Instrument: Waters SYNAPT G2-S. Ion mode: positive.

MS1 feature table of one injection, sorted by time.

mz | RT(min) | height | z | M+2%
213.920 | 3.92 | 3.8e2 | - | -
196.886 | 3.92 | 3.7e2 | - | -
173.961 | 3.92 | 1.5e2 | - | -
435.255 | 4.00 | 1.3e3 | - | -
101.964 | 4.00 | 3.7e2 | - | -
168.917 | 4.00 | 3.0e2 | - | -
169.933 | 4.00 | 2.7e2 | - | -
140.960 | 4.00 | 2.3e2 | - | -
263.905 | 4.00 | 2.2e2 | - | -
152.920 | 4.00 | 2.0e2 | - | -
125.986 | 4.06 | 7.9e2 | - | -
237.936 | 4.06 | 3.8e2 | - | -
188.935 | 4.06 | 3.3e2 | - | -
239.956 | 4.06 | 2.0e2 | - | -
149.928 | 4.06 | 1.9e2 | - | -
230.891 | 4.06 | 1.8e2 | - | -
218.928 | 4.14 | 2.3e3 | - | -
118.086 | 4.14 | 2.2e3 | - | -
574.900 | 4.14 | 1.7e3 | - | -
150.914 | 4.14 | 5.8e2 | - | -
112.967 | 4.14 | 4.1e2 | - | -
140.994 | 4.14 | 3.9e2 | - | -
740.528 | 4.14 | 3.8e2 | - | -
357.841 | 4.14 | 3.6e2 | - | -
177.127 | 4.14 | 3.1e2 | - | -
193.937 | 4.14 | 3.0e2 | - | -
109.969 | 4.14 | 1.8e2 | - | -
110.008 | 4.14 | 1.6e2 | - | -
241.068 | 4.19 | 2.2e3 | - | -
740.695 | 4.19 | 8.1e2 | - | -
215.888 | 4.19 | 5.1e2 | - | -
192.925 | 4.19 | 3.8e2 | - | -
221.163 | 4.19 | 3.2e2 | - | -
270.888 | 4.19 | 2.7e2 | - | -
128.971 | 4.19 | 2.4e2 | - | -
830.235 | 4.19 | 1.6e2 | - | -
286.920 | 4.27 | 1.1e3 | - | -
227.883 | 4.27 | 6.5e2 | - | -
197.917 | 4.27 | 6.2e2 | - | -
187.126 | 4.27 | 5.7e2 | - | -
279.865 | 4.27 | 4.9e2 | - | -
241.883 | 4.27 | 4.1e2 | - | -
247.881 | 4.27 | 3.7e2 | - | -
100.510 | 4.27 | 3.3e2 | - | -
307.080 | 4.27 | 2.0e2 | - | -
141.958 | 4.33 | 1.3e3 | - | -
197.915 | 4.33 | 8.2e2 | - | -
449.232 | 4.33 | 7.8e2 | - | -
250.953 | 4.33 | 4.3e2 | - | -
185.927 | 4.33 | 3.8e2 | - | -
185.885 | 4.33 | 3.3e2 | - | -
140.990 | 4.33 | 3.1e2 | - | -
783.276 | 4.33 | 2.6e2 | - | -
174.938 | 4.33 | 2.3e2 | - | -
286.050 | 4.39 | 2.3e3 | - | -
277.102 | 4.39 | 2.1e3 | - | -
477.143 | 4.39 | 6.9e2 | - | -
771.287 | 4.39 | 6.0e2 | 1 | -
124.965 | 4.39 | 4.2e2 | - | -
179.991 | 4.39 | 3.6e2 | - | -
199.180 | 4.39 | 3.6e2 | - | -
211.927 | 4.39 | 1.7e2 | - | -
195.099 | 4.47 | 2.0e3 | - | -
257.137 | 4.47 | 1.3e3 | - | -
475.145 | 4.47 | 1.2e3 | - | -
109.981 | 4.47 | 8.8e2 | - | -
301.073 | 4.47 | 5.4e2 | - | -
287.060 | 4.47 | 5.2e2 | - | -
195.121 | 4.47 | 3.7e2 | - | -
271.085 | 4.53 | 1.5e3 | - | -
242.890 | 4.53 | 4.8e2 | - | -
206.947 | 4.53 | 2.4e2 | - | -
168.916 | 4.53 | 2.4e2 | - | -
136.062 | 4.53 | 2.2e2 | - | -
153.913 | 4.53 | 2.0e2 | - | -
231.959 | 4.53 | 1.7e2 | - | -
190.952 | 4.53 | 1.6e2 | - | -
196.912 | 4.60 | 7.8e2 | - | -
103.956 | 4.60 | 5.2e2 | - | -
159.956 | 4.60 | 3.6e2 | - | -
174.128 | 4.60 | 2.9e2 | - | -
240.884 | 4.60 | 2.3e2 | - | -
178.909 | 4.60 | 1.7e2 | - | -
245.894 | 4.66 | 2.6e3 | - | -
157.084 | 4.66 | 9.1e2 | - | -
479.278 | 4.66 | 6.2e2 | - | -
262.856 | 4.66 | 4.5e2 | - | -
133.912 | 4.66 | 3.3e2 | - | -
375.197 | 4.66 | 3.0e2 | - | -
220.933 | 4.66 | 2.1e2 | - | -
130.007 | 4.66 | 2.0e2 | - | -
269.908 | 4.74 | 8.5e2 | - | -
217.103 | 4.74 | 8.0e2 | - | -
270.908 | 4.74 | 6.1e2 | - | -
247.882 | 4.74 | 3.6e2 | - | -
136.922 | 4.74 | 3.6e2 | - | -
331.886 | 4.74 | 2.7e2 | - | -
308.866 | 4.74 | 2.3e2 | - | -
192.919 | 4.74 | 2.1e2 | - | -
167.917 | 4.80 | 2.4e3 | - | -
124.956 | 4.80 | 5.7e2 | - | -
116.974 | 4.80 | 5.0e2 | - | -
102.954 | 4.80 | 3.9e2 | - | -
217.860 | 4.80 | 3.6e2 | - | -
144.982 | 4.80 | 3.4e2 | - | -
182.961 | 4.80 | 2.1e2 | - | -
838.222 | 4.80 | 1.8e2 | - | -
833.252 | 4.80 | 1.5e2 | - | -
110.009 | 4.86 | 3.4e2 | - | -
243.885 | 4.86 | 3.1e2 | - | -
149.927 | 4.86 | 3.0e2 | - | -
121.958 | 4.86 | 2.5e2 | - | -
329.847 | 4.86 | 1.6e2 | - | -
126.972 | 4.94 | 1.7e3 | - | -
166.959 | 4.94 | 4.5e2 | - | -
177.127 | 4.94 | 3.2e2 | - | -
493.258 | 4.94 | 2.9e2 | - | -
234.941 | 4.94 | 2.8e2 | - | -
131.967 | 4.94 | 2.4e2 | - | -
285.881 | 4.94 | 2.4e2 | - | -
149.022 | 4.94 | 1.6e2 | - | -
261.110 | 4.94 | 1.6e2 | - | -
182.890 | 4.94 | 1.5e2 | - | -
171.149 | 4.99 | 9.9e2 | - | -
405.244 | 4.99 | 9.5e2 | - | -
223.906 | 4.99 | 6.6e2 | - | -
209.940 | 4.99 | 6.3e2 | - | -
255.878 | 4.99 | 2.4e2 | - | -
124.976 | 4.99 | 1.7e2 | - | -
140.961 | 4.99 | 1.5e2 | - | -
143.980 | 5.07 | 3.4e2 | - | -
140.995 | 5.07 | 2.8e2 | - | -
261.129 | 5.07 | 2.6e2 | - | -
218.865 | 5.07 | 2.4e2 | - | -
210.112 | 5.07 | 2.2e2 | - | -
219.934 | 5.07 | 2.1e2 | - | -
115.964 | 5.13 | 2.5e3 | - | -
290.857 | 5.13 | 1.7e3 | - | -
156.890 | 5.13 | 9.7e2 | - | -
307.860 | 5.13 | 7.1e2 | - | -
161.096 | 5.13 | 6.5e2 | - | -
287.918 | 5.13 | 4.1e2 | - | -
833.748 | 5.13 | 3.1e2 | - | -
194.936 | 5.13 | 2.7e2 | - | -
243.900 | 5.13 | 2.5e2 | - | -
145.105 | 5.13 | 2.4e2 | - | -
210.929 | 5.13 | 2.3e2 | - | -
335.861 | 5.13 | 1.8e2 | - | -
208.943 | 5.21 | 2.7e3 | - | -
309.936 | 5.21 | 1.5e3 | - | -
188.937 | 5.21 | 6.4e2 | - | -
414.270 | 5.21 | 4.9e2 | - | -
241.881 | 5.21 | 3.7e2 | - | -
197.905 | 5.21 | 3.0e2 | - | -
239.955 | 5.21 | 2.1e2 | - | -
313.880 | 5.21 | 2.0e2 | - | -
331.881 | 5.21 | 1.8e2 | - | -
114.971 | 5.26 | 1.1e3 | - | -
213.922 | 5.26 | 7.1e2 | - | -
523.304 | 5.26 | 6.3e2 | 1 | -
111.968 | 5.26 | 5.7e2 | - | -
177.948 | 5.26 | 3.9e2 | - | -
219.932 | 5.26 | 3.3e2 | - | -
192.938 | 5.26 | 2.9e2 | - | -
367.823 | 5.26 | 2.7e2 | - | -
133.974 | 5.26 | 2.1e2 | - | -
375.851 | 5.26 | 2.1e2 | - | -
251.908 | 5.26 | 1.8e2 | - | -
814.330 | 5.26 | 1.6e2 | - | -
117.935 | 5.32 | 1.2e3 | - | -
142.966 | 5.32 | 1.0e3 | - | -
149.907 | 5.32 | 8.1e2 | - | -
101.939 | 5.32 | 4.8e2 | - | -
237.938 | 5.32 | 4.6e2 | - | -
837.713 | 5.32 | 3.6e2 | - | -
135.992 | 5.40 | 5.3e2 | - | -
108.961 | 5.40 | 3.6e2 | - | -
833.243 | 5.40 | 2.6e2 | - | -
221.163 | 5.40 | 2.5e2 | - | -
144.992 | 5.40 | 2.5e2 | - | -
133.063 | 5.40 | 2.4e2 | - | -
273.889 | 5.40 | 2.3e2 | - | -
194.117 | 5.46 | 1.1e3 | - | -
258.886 | 5.46 | 2.9e2 | - | -
145.929 | 5.46 | 2.9e2 | - | -
164.920 | 5.46 | 2.8e2 | - | -
101.958 | 5.46 | 2.7e2 | - | -
140.989 | 5.46 | 2.2e2 | - | -
220.925 | 5.46 | 2.0e2 | - | -
389.813 | 5.46 | 1.7e2 | - | -
236.938 | 5.54 | 2.1e3 | - | -
158.961 | 5.54 | 1.4e3 | - | -
191.932 | 5.54 | 6.0e2 | - | -
114.964 | 5.54 | 4.9e2 | - | -
291.856 | 5.54 | 4.5e2 | - | -
246.893 | 5.54 | 4.5e2 | - | -
196.885 | 5.54 | 3.8e2 | - | -
310.937 | 5.54 | 3.0e2 | - | -
130.966 | 5.59 | 2.2e3 | - | -
209.942 | 5.59 | 6.6e2 | - | -
